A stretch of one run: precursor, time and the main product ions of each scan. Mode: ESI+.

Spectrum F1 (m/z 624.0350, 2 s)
331.958 2
351.960 1
353.953 1
393.971 4
413.976 2
415.971 3
455.987 2
475.990 2
477.987 6
540.008 12
541.003 2
558.017 4
622.029 100
624.030 3

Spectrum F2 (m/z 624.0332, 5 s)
331.954 2
351.957 1
393.968 3
413.975 1
415.970 2
455.991 3
457.984 1
475.991 3
477.988 5
540.006 12
541.009 2
558.014 4
622.029 100
624.031 2

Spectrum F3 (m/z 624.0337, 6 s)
269.934 2
331.951 2
351.964 2
393.969 4
413.975 2
415.974 2
455.987 4
475.993 6
477.992 7
540.005 14
541.010 2
558.015 7
622.029 100
624.032 4

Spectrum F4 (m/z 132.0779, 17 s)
58.033 4
69.991 5
87.081 9
90.059 7
98.018 7
102.092 100
113.031 8
114.075 8
132.079 36

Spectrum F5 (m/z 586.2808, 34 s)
152.057 32
185.093 100
196.058 30
211.143 31
213.087 81
214.088 22
227.064 37
243.109 63
244.091 26
245.094 22
261.118 67
326.174 32
343.192 22
586.274 28

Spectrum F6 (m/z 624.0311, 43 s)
125.992 2
291.941 2
331.951 3
393.972 4
413.972 3
415.970 2
455.988 3
475.994 3
477.989 5
540.005 12
541.006 3
558.017 5
622.029 100
624.031 3

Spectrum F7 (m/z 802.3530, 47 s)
213.085 57
243.108 29
265.105 22
326.177 29
344.154 24
443.139 31
454.230 67
459.179 32
460.167 28
477.186 52
568.283 21
669.303 25
784.342 22
802.348 100

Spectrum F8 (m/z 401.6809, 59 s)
125.070 24
134.044 35
143.083 25
171.074 24
181.062 30
183.150 62
185.091 100
196.061 43
205.103 31
211.142 33
213.088 46
242.156 28
263.136 24
308.160 30

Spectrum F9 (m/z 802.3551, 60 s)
183.149 28
213.087 65
243.107 27
326.168 58
331.124 27
332.112 33
343.195 41
454.229 61
455.231 28
459.183 33
477.188 53
569.272 28
785.333 35
802.352 100

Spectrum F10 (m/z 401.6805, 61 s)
117.958 37
125.069 30
134.041 35
136.038 45
171.076 78
183.149 61
184.156 36
185.092 97
213.087 100
214.088 41
217.083 35
235.088 33
281.135 30
308.159 32

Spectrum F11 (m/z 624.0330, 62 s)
289.945 1
331.951 2
393.968 2
413.977 2
415.969 2
455.987 2
457.985 1
475.993 3
477.990 5
540.006 13
541.009 2
558.018 5
622.028 100
624.035 3

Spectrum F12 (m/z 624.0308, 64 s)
331.954 2
393.969 2
413.973 2
415.970 2
455.983 3
457.983 2
475.991 2
477.986 4
540.006 11
541.011 2
558.016 5
559.023 2
622.029 100
624.034 3

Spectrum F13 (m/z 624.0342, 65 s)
269.937 1
331.955 2
351.961 1
393.970 3
413.977 2
415.970 2
455.987 2
475.993 3
477.990 6
540.007 11
541.005 3
558.015 4
622.029 100
624.035 2

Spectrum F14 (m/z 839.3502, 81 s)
152.035 19
235.106 37
315.127 24
355.113 35
363.157 31
442.176 20
450.650 20
477.210 21
517.196 20
588.228 20
605.249 29
606.246 47
732.288 19
839.353 100

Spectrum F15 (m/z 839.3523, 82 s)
207.112 23
235.106 25
366.176 28
372.146 34
449.215 23
459.199 21
473.207 22
491.211 21
588.243 19
605.252 33
606.251 19
663.270 19
822.354 19
839.352 100

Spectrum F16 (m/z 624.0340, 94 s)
269.931 1
331.954 3
351.959 1
353.956 1
393.971 5
413.978 2
415.969 1
455.987 4
475.996 5
477.987 6
540.004 16
558.019 4
622.029 100
624.032 3

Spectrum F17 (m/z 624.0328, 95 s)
269.935 1
289.943 1
331.951 3
393.969 4
395.963 1
413.977 4
415.973 2
455.988 2
475.994 4
477.988 6
540.005 14
558.017 5
622.028 100
624.031 3

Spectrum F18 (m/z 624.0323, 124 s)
291.938 2
331.954 2
353.952 2
393.971 4
413.976 3
415.974 3
455.986 3
475.993 3
477.991 5
540.006 13
541.006 2
558.017 5
622.029 100
624.033 3

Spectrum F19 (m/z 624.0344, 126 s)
331.951 2
349.961 1
393.972 4
413.978 2
415.973 2
455.988 2
457.984 2
475.992 4
477.988 5
540.008 13
541.009 2
558.013 4
622.029 100
624.034 3

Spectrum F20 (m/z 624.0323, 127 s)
291.934 1
331.951 2
351.961 1
393.969 3
413.979 2
415.974 2
455.987 3
475.995 4
477.992 6
540.006 13
541.003 2
558.016 5
622.029 100
624.034 2

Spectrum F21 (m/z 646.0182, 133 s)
136.063 15
180.959 12
311.001 13
387.900 12
398.686 11
410.274 12
437.452 11
461.197 12
475.292 11
484.080 11
489.868 13
501.851 12
538.647 11
644.008 100

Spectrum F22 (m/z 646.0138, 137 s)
226.953 19
258.107 12
313.216 12
314.164 12
317.035 12
330.072 12
372.191 11
442.227 16
475.574 11
491.459 11
501.931 12
574.747 13
644.008 100
644.322 15

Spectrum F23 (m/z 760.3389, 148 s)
129.102 44
185.090 30
196.059 29
213.086 100
230.147 22
242.150 18
249.105 34
326.173 42
374.124 18
377.199 16
454.225 24
478.247 22
751.824 16
760.337 45

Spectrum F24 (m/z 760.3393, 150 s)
129.103 47
183.150 22
185.090 48
186.093 21
213.086 92
217.082 17
230.148 39
242.152 15
249.107 36
308.161 20
326.171 36
377.203 33
454.227 17
760.342 100

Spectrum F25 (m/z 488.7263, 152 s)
120.079 100
121.081 16
129.101 22
136.074 14
177.100 13
191.120 17
205.092 18
212.144 17
244.091 21
256.141 19
276.128 17
277.138 14
343.210 28
344.201 15

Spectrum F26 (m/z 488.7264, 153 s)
116.072 14
120.080 100
129.062 13
136.068 15
140.077 15
158.095 13
169.096 14
175.116 14
177.100 14
255.142 32
256.136 13
302.146 12
343.205 28
458.236 16

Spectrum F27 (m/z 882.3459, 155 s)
185.100 14
227.100 46
235.104 14
284.122 21
371.152 19
399.150 15
407.154 40
458.188 33
476.198 100
477.198 24
543.202 13
690.263 17
777.302 27
882.344 77

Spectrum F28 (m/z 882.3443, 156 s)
207.110 20
227.100 28
284.122 20
371.155 21
407.155 13
458.189 13
476.196 100
477.203 30
478.203 26
504.209 12
633.247 14
777.298 20
778.309 13
882.344 97

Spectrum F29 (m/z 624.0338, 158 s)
331.954 2
351.964 2
393.969 2
413.974 2
415.969 1
455.987 3
457.985 1
475.992 4
477.987 4
540.006 12
541.004 3
558.014 5
622.028 100
624.034 2

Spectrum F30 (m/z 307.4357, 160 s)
103.051 35
120.081 100
155.110 23
157.099 14
164.123 15
173.179 14
185.089 14
207.037 18
228.036 18
228.048 15
235.035 18
238.051 24
254.031 18
291.071 18

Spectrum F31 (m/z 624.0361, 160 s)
331.957 1
351.957 1
393.969 4
413.978 2
415.971 1
455.989 2
457.982 1
475.994 2
477.989 5
540.005 11
541.008 1
558.017 3
622.029 100
624.029 3

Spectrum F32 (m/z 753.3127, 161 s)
148.060 33
183.149 33
196.062 45
213.087 86
216.096 84
231.098 49
249.109 100
326.172 32
328.120 41
454.229 46
568.260 32
669.314 33
744.805 43
745.308 39

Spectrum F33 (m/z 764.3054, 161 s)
148.061 27
167.080 28
183.150 34
185.091 26
213.085 100
231.101 32
249.109 66
326.169 53
327.172 46
454.233 26
631.242 27
669.315 25
755.794 33
764.304 50

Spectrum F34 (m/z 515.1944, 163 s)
130.051 49
148.060 51
183.148 45
185.095 42
196.059 33
213.083 50
231.097 34
249.107 37
284.093 32
291.142 39
296.135 100
309.138 38
322.094 37
354.131 36

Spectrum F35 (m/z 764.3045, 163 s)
148.057 30
185.092 100
186.094 42
213.088 88
242.154 34
243.104 32
249.106 79
308.153 33
326.171 82
385.133 50
454.233 53
755.299 39
755.794 32
764.306 86

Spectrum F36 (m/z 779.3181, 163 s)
120.080 22
185.093 24
189.091 21
227.104 19
284.126 35
285.133 20
320.124 26
371.157 25
460.200 100
461.208 33
546.225 22
663.295 19
691.252 28
779.310 68

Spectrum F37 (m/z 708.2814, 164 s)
102.050 8
129.102 10
187.073 10
199.110 17
205.084 10
207.112 32
227.099 22
284.130 8
292.130 13
302.133 100
303.137 21
407.153 16
705.966 9
708.291 16

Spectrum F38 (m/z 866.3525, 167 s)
199.109 16
207.112 34
235.110 17
284.124 18
355.163 20
407.162 24
442.193 14
460.202 98
461.214 24
527.208 32
633.250 22
691.286 18
761.307 39
866.347 100

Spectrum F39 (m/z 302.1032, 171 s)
93.069 14
103.053 36
104.057 28
120.081 100
138.020 14
167.994 25
191.964 15
192.069 13
247.069 15
260.059 14
273.051 16
274.074 16
286.069 14
292.078 15

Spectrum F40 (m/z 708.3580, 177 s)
129.102 100
183.148 34
185.092 26
187.069 26
217.082 17
240.137 30
258.114 23
313.189 32
325.188 22
442.225 18
528.765 18
585.308 35
585.814 27
708.360 22

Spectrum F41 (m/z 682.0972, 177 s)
110.075 13
153.059 15
166.056 12
217.077 15
227.081 15
369.703 11
382.712 12
414.144 12
501.953 12
539.995 14
597.624 12
622.028 100
623.026 29
665.608 12

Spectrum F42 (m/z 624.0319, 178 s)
393.970 4
413.975 3
415.973 2
455.986 2
475.993 3
477.990 6
540.005 15
541.006 2
558.014 4
622.028 100
624.033 3

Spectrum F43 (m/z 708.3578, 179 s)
129.102 100
183.149 39
187.068 32
217.081 24
240.134 37
258.112 44
313.187 21
424.215 23
442.230 26
471.727 30
562.790 19
571.303 29
572.310 20
585.304 37

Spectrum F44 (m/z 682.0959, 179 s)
141.096 17
196.058 19
213.094 17
259.090 16
272.174 14
432.210 13
490.511 16
523.006 13
600.230 14
622.025 100
623.027 19
640.329 14
676.735 13
680.567 13

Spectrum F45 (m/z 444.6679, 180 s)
120.081 56
121.083 17
129.105 20
136.072 17
162.091 46
175.118 19
180.027 17
187.141 17
199.107 29
207.111 100
217.076 29
256.086 31
324.120 22
411.144 26

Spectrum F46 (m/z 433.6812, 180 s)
120.080 43
136.077 22
143.083 23
162.091 29
177.084 26
199.106 42
207.113 100
208.116 37
227.099 52
235.106 43
293.147 19
320.121 31
325.156 19
342.119 19

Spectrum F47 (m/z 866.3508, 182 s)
199.106 12
207.111 20
227.102 33
235.106 13
284.122 16
371.153 14
407.155 15
442.193 12
460.203 100
461.206 24
633.250 20
690.271 12
777.307 12
866.348 77

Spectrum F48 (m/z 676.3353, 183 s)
106.050 30
129.102 79
183.147 24
203.102 100
216.133 25
217.083 32
230.113 38
231.097 90
240.133 41
258.108 25
313.190 25
359.148 21
464.720 26
601.296 27

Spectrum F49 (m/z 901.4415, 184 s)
106.049 45
129.101 46
187.087 34
203.101 51
216.131 34
231.101 82
258.108 45
313.182 53
464.712 45
704.025 41
742.369 34
831.408 34
876.411 48
901.448 100

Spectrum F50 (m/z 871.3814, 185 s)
189.124 67
213.087 64
227.100 48
244.088 85
284.122 100
285.132 45
413.172 58
460.200 57
461.205 58
528.196 49
656.252 59
820.359 77
844.372 78
845.363 63

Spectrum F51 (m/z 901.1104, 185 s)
129.101 93
195.076 49
203.102 60
230.116 36
231.096 55
232.099 35
313.185 42
416.200 38
442.203 34
741.301 36
792.911 35
866.138 47
895.452 41
901.120 100

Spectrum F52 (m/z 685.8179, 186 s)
129.101 43
140.070 40
195.076 29
203.104 50
213.089 37
216.137 28
217.146 26
231.095 39
327.164 26
442.238 29
456.207 32
601.297 38
622.021 100
623.035 49

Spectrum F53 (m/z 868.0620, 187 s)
129.100 21
185.092 41
213.085 75
227.103 24
284.125 25
299.171 22
326.168 51
454.230 23
460.205 100
461.205 22
726.338 22
843.414 40
866.348 48
868.057 39

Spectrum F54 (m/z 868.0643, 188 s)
129.102 29
185.090 57
189.123 27
196.058 31
207.113 27
213.086 100
244.092 40
283.176 26
326.171 40
454.226 33
460.203 74
843.421 55
844.422 31
868.065 39

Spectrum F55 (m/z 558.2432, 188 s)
129.066 58
129.102 53
132.101 52
155.084 28
187.070 37
227.064 30
240.097 58
244.093 27
256.126 35
258.108 35
284.124 100
413.160 41
528.201 46
545.223 27

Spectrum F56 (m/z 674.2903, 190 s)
102.056 17
110.071 20
129.102 24
185.090 15
187.069 17
203.099 34
207.112 100
230.113 18
231.097 15
235.102 28
240.097 19
258.114 15
414.160 46
527.240 23

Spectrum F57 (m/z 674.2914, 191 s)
120.079 29
129.104 34
144.078 23
185.089 29
207.113 100
230.110 22
231.097 47
235.107 67
240.142 29
243.111 24
372.151 32
407.686 22
414.158 27
567.288 26

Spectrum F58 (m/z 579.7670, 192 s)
143.119 23
159.075 24
159.111 58
181.096 53
187.073 55
205.118 100
206.118 24
208.107 25
209.094 45
238.116 24
316.118 48
367.165 31
395.155 30
528.213 26

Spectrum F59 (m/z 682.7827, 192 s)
110.070 15
213.087 13
231.097 13
288.048 13
294.078 15
321.166 18
367.197 13
496.284 15
527.714 14
541.819 17
548.520 13
573.265 15
622.023 100
674.330 15

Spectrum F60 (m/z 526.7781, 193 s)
129.066 30
129.103 100
147.073 28
171.112 36
187.143 62
188.097 27
199.108 38
216.100 27
224.108 32
225.120 26
230.148 34
240.136 27
351.168 27
474.754 29

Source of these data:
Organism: Mus musculus
MS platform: maXis
Preparation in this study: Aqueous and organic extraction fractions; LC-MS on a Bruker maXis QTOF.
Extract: aqueous
Data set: Mouse dataset
